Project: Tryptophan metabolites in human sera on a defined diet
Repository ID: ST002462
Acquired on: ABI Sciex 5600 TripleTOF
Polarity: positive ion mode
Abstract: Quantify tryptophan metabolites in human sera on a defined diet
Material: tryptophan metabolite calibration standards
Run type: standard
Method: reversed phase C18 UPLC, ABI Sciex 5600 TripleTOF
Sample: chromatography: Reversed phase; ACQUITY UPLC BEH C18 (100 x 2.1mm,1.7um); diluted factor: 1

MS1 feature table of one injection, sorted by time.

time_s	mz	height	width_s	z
729	301.185	6.7e1	32	-
729	255.261	6.6e1	16	-
729	102.137	6.5e1	60	-
729	161.112	6.0e1	9	-
729	100.941	5.8e1	16	-
731	351.301	1.5e2	25	-
731	241.136	1.1e2	23	-
731	113.071	1.0e2	18	-
731	327.120	9.8e1	34	-
731	268.221	9.7e1	39	-
731	235.161	8.1e1	16	-
731	151.092	6.7e1	16	-
734	257.165	1.2e2	25	-
734	223.124	8.9e1	46	-
734	337.205	8.0e1	23	-
734	140.978	7.1e1	37	-
734	105.080	4.4e1	25	-
736	227.191	2.2e2	9	-
736	111.055	6.2e1	23	-
738	280.130	7.6e1	11	-
741	371.364	1.5e2	18	-
741	218.134	1.2e2	21	-
741	351.348	9.8e1	18	-
741	163.165	8.4e1	21	-
741	233.179	8.3e1	21	-
741	227.120	7.9e1	23	-
741	186.134	7.3e1	25	-
741	265.210	7.2e1	11	-
741	143.122	5.8e1	53	-
743	221.144	1.0e2	34	-
743	271.187	9.8e1	11	-
743	352.300	8.9e1	18	-
743	80.947	4.7e1	25	-
745	181.109	1.6e2	11	-
745	163.129	1.1e2	80	-
745	310.278	9.3e1	18	-
745	121.979	5.6e1	23	-
748	242.314	1.8e2	18	-
748	414.326	1.5e2	18	-
748	271.149	1.4e2	41	-
748	285.167	1.2e2	18	-
748	200.098	1.1e2	28	-
748	215.914	9.8e1	25	-
748	171.164	9.1e1	11	-
748	279.155	5.7e1	28	-
748	184.121	4.8e1	18	-
748	211.133	4.5e1	18	-
750	229.168	7.7e1	28	-
750	323.185	7.6e1	30	-
750	132.115	3.6e1	23	-
752	209.104	1.9e2	18	-
752	307.191	1.9e2	9	-
752	341.140	1.6e2	18	-
752	355.161	1.5e2	16	-
752	301.179	1.4e2	16	-
752	473.288	1.3e2	16	-
752	372.232	1.3e2	14	-
752	249.177	1.2e2	9	-
752	243.914	1.2e2	16	-
752	309.207	1.1e2	16	-
752	237.210	1.1e2	18	-
752	218.138	1.0e2	21	-
752	235.158	9.8e1	16	-
752	335.224	9.8e1	9	-
752	393.348	7.7e1	25	-
752	105.964	7.4e1	23	-
752	271.300	6.4e1	14	-
752	135.939	6.2e1	23	-
752	195.163	6.2e1	14	-
752	169.140	5.6e1	34	-
752	109.092	5.3e1	14	-
752	111.972	5.0e1	23	-
752	123.056	4.6e1	23	-
754	327.120	1.5e2	7	-
754	251.194	1.2e2	46	-
754	171.117	1.2e2	12	-
754	167.124	1.2e2	48	-
754	263.191	1.1e2	12	-
754	267.152	9.7e1	34	-
754	183.123	8.7e1	23	-
754	178.143	8.2e1	34	-
754	281.206	7.5e1	25	-
754	177.077	7.4e1	23	-
754	144.996	6.7e1	25	-
754	183.096	6.2e1	18	-
757	234.009	6.3e1	21	-
761	98.992	1.4e2	9	-
761	231.093	5.9e1	21	-
764	195.158	2.1e2	14	-
764	159.167	1.3e2	14	-
764	197.103	1.3e2	16	-
764	229.227	1.3e2	21	-
764	367.225	1.1e2	23	-
764	311.222	8.3e1	21	-
764	137.109	5.6e1	23	-
766	167.160	5.9e1	14	-
766	177.184	5.0e1	18	-
768	100.120	5.0e1	28	-
771	181.142	1.8e2	18	-
773	128.965	2.0e2	16	-
